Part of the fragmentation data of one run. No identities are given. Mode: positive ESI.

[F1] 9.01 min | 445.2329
231.088:24 253.124:63 315.094:48 333.103:91 387.012:36 389.176:55 390.189:54 437.229:26 442.952:38 443.275:86 443.334:100

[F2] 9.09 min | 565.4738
191.983:16 225.122:16 251.098:12 254.016:19 308.305:8 337.091:31 338.115:9 379.329:15 395.172:15 415.934:21 428.651:10 535.048:11 541.981:10 562.513:13 563.339:5 565.470:100

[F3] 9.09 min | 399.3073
131.079:2 337.082:7 337.117:10 338.107:13 339.077:2 340.374:7 357.123:4 397.251:6 397.314:2 397.398:8 399.311:100

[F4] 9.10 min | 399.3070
163.080:10 337.655:18 343.144:12 397.197:4 397.386:8 399.303:100

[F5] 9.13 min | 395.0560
80.949:12 90.973:15 105.071:22 119.084:12 145.109:23 171.111:8 173.131:16 189.165:28 337.023:8 337.103:100 338.112:29 341.290:14 379.297:14

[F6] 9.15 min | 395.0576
161.134:20 171.995:17 191.138:20 191.160:14 212.182:21 243.213:10 254.136:12 276.162:16 297.183:20 313.291:20 337.056:47 337.103:100 339.106:13 375.223:7 379.087:10 393.143:15 393.287:5

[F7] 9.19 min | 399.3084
133.092:14 135.114:13 215.169:13 233.078:6 257.225:12 316.296:8 337.034:12 337.095:7 337.111:7 338.343:10 339.112:4 379.329:12 395.804:7 397.128:18 397.360:12 399.306:100

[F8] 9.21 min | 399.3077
158.077:9 161.136:10 163.081:30 171.138:4 198.054:16 217.181:8 233.076:15 242.198:21 289.291:11 301.292:19 337.107:42 381.248:11 382.300:12 399.309:100

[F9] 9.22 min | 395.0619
140.988:12 159.109:14 209.077:20 337.099:100 337.168:6 338.113:43 352.292:6 393.188:14 393.226:19

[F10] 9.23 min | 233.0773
208.910:8 233.077:100

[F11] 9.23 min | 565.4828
175.129:4 187.115:5 251.061:5 251.122:3 251.166:3 257.223:4 261.111:6 283.025:4 295.236:3 337.073:6 337.128:6 339.110:4 365.122:4 366.156:6 413.181:4 550.520:7 563.537:8 565.480:100

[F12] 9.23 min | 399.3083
159.101:3 163.057:6 170.037:9 299.121:9 337.091:15 338.093:9 351.816:6 359.202:8 367.844:7 397.395:7 399.307:100

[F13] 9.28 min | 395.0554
151.096:13 159.115:24 182.124:8 221.236:12 239.112:7 241.202:5 336.108:10 337.067:2 337.109:100 338.108:16 371.056:10

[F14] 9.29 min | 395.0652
80.951:32 133.100:27 147.076:22 185.106:4 233.081:16 251.132:14 336.998:19 337.078:20 337.104:100 338.103:13 338.131:29 341.081:11 349.149:25 360.260:21 379.241:15

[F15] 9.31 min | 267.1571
117.093:9 171.115:9 207.160:16 228.127:8 231.066:10 249.141:8 265.234:15 267.156:100

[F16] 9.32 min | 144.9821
121.939:6 121.967:100 131.968:24 144.981:91

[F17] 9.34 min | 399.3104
188.134:62 229.168:45 299.081:24 337.022:71 337.089:22 337.130:63 338.078:84 338.203:20 339.111:31 339.333:69 353.826:48 361.238:43 381.329:69 397.272:100

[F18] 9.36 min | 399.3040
163.065:86 179.148:60 190.904:88 250.147:74 322.159:75 337.114:84 341.779:35 377.781:100 377.847:56 397.325:25 397.395:77

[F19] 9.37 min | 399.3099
86.059:14 163.811:5 211.017:13 233.056:15 297.000:5 317.123:15 337.057:10 337.089:11 339.097:8 369.182:9 374.200:12 397.300:8 399.310:100

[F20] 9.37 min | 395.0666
166.082:14 195.889:9 225.108:32 229.180:11 316.261:18 319.149:23 323.235:16 334.199:5 337.037:35 337.088:100 338.108:34 377.350:10 387.987:16 393.208:15 393.350:24

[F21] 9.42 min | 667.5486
245.121:3 315.836:2 325.211:3 328.072:3 337.102:3 338.095:3 365.152:6 412.375:2 426.055:2 455.064:2 563.060:2 581.277:3 625.553:2 637.806:2 660.242:2 665.554:3 665.651:2 667.547:100

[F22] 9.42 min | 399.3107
169.001:11 169.029:3 196.175:6 233.075:9 282.123:4 289.268:8 337.114:15 338.021:9 338.114:8 399.312:100

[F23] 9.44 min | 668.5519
109.972:35 159.136:31 227.165:38 319.312:35 322.316:23 325.207:32 337.097:31 355.141:25 359.337:38 359.399:21 365.137:100 366.136:58 370.314:27 371.232:22 412.295:23 486.393:30 662.726:22 665.341:32

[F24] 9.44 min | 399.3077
189.157:17 230.974:10 321.377:5 337.115:14 339.122:12 379.244:13 397.170:3 399.305:100

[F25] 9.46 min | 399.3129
173.130:19 233.067:16 267.108:17 294.174:8 300.155:14 327.137:5 337.110:15 338.341:14 339.119:14 397.255:12 397.395:9 399.307:100

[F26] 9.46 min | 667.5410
175.109:45 220.226:23 255.160:33 267.005:27 284.057:19 325.167:31 329.093:40 330.207:27 337.111:40 351.122:49 352.989:42 358.218:30 365.137:100 398.055:31

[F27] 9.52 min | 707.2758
101.056:3 101.095:6 115.079:3 117.092:11 175.134:12 176.139:5 233.178:8 291.194:4 337.066:3 337.106:5 365.050:5 365.134:100 366.136:22 368.395:3 395.073:4 426.321:4 447.284:3 506.316:3

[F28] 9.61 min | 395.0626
82.949:10 247.890:15 317.195:24 337.041:14 337.080:29 337.106:100 338.119:12 341.126:18 367.147:13 368.201:7 372.188:24 392.934:12 393.363:4

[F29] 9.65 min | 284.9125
174.859:8 203.166:7 228.881:8 234.905:8 235.908:8 236.880:7 243.881:18 256.891:10 261.822:11 261.895:100 262.890:27 263.888:54 265.258:9 269.142:9 279.906:91 280.902:15 281.895:28 283.156:15

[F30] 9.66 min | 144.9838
84.070:18 103.951:16 104.954:12 121.963:68 122.965:15 144.981:100

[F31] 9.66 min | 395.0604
90.974:12 119.059:16 195.123:18 198.958:12 201.190:20 214.159:15 227.958:9 333.308:12 335.119:19 337.097:100 338.081:28 367.197:15 372.218:13 377.277:23 393.295:13

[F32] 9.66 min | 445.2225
124.099:31 179.075:62 259.047:46 275.883:67 287.084:27 315.096:24 333.075:52 389.167:57 405.979:45 443.254:73 443.286:86 443.338:100

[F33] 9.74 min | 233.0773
190.898:13 233.075:100

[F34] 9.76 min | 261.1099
190.900:59 203.064:69 228.896:100

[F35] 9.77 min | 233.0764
190.906:8 215.105:8 233.073:100

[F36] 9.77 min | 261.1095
214.061:6 261.109:100

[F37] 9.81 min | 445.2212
176.068:26 177.028:32 179.069:47 208.199:16 249.144:51 259.026:29 294.700:25 312.066:30 316.102:36 337.083:50 337.174:61 372.130:47 389.133:33 389.178:47 391.175:41 429.418:12 443.327:100

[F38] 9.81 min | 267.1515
171.800:18 207.091:100 264.959:46

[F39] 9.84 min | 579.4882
111.846:82 234.095:61 255.039:93 261.115:70 263.113:86 315.174:54 337.117:91 351.152:72 353.378:28 531.787:61 536.692:49 571.798:23 573.908:56 576.427:100 576.513:44 577.010:42 577.373:67 577.429:19

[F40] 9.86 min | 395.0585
80.949:13 161.132:19 175.004:17 188.992:3 196.205:19 235.230:7 244.982:12 337.077:48 337.104:100 338.031:11 338.106:28 339.055:11 339.116:9 341.851:6 367.203:11 373.164:17

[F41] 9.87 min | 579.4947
213.908:4 265.151:2 267.158:2 282.816:3 298.188:2 331.212:3 337.099:4 366.129:3 430.286:2 495.984:4 497.007:3 539.006:2 575.563:1 579.500:100

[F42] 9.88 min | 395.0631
107.964:12 337.100:100 337.213:21 338.081:13 338.104:18 344.800:6 379.320:10 393.189:12

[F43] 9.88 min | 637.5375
121.094:10 240.204:11 262.255:18 283.268:8 294.995:8 295.152:8 321.263:11 325.183:10 326.855:12 337.079:9 337.104:8 338.125:7 340.929:6 399.287:8 447.310:9 615.520:10 634.600:8 637.529:100

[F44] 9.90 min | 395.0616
80.954:26 225.064:14 226.958:5 241.166:15 246.927:12 319.191:13 321.324:11 336.920:11 337.030:9 337.109:100 338.074:14 338.101:21 339.067:6 371.130:9 393.077:10 393.256:6 393.301:10

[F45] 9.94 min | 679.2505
226.954:3 265.812:3 337.103:62 338.101:6 338.140:3 339.084:4 339.106:6 365.033:3 365.134:100 366.101:12 366.136:28 367.128:3 461.932:2 467.489:3 593.686:3

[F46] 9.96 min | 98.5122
74.932:22 87.005:100 88.011:47 90.940:29

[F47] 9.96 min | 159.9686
95.049:20 96.973:23 97.970:14 107.940:23 115.982:24 116.957:16 116.975:23 118.963:28 120.956:20 125.960:27 141.957:23 146.966:24 147.963:21 148.952:25 149.984:20 150.940:23 150.959:24 159.971:100

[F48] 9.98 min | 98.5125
74.937:10 87.003:100 88.000:41 90.951:19 96.012:13 96.995:24

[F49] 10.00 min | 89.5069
77.995:7 81.942:3 82.932:2 86.948:5 87.004:100

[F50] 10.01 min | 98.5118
87.004:100 89.944:13 90.949:26 96.008:20

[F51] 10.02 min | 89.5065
74.927:3 78.001:5 87.005:100 88.005:8

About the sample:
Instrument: maXis
Sample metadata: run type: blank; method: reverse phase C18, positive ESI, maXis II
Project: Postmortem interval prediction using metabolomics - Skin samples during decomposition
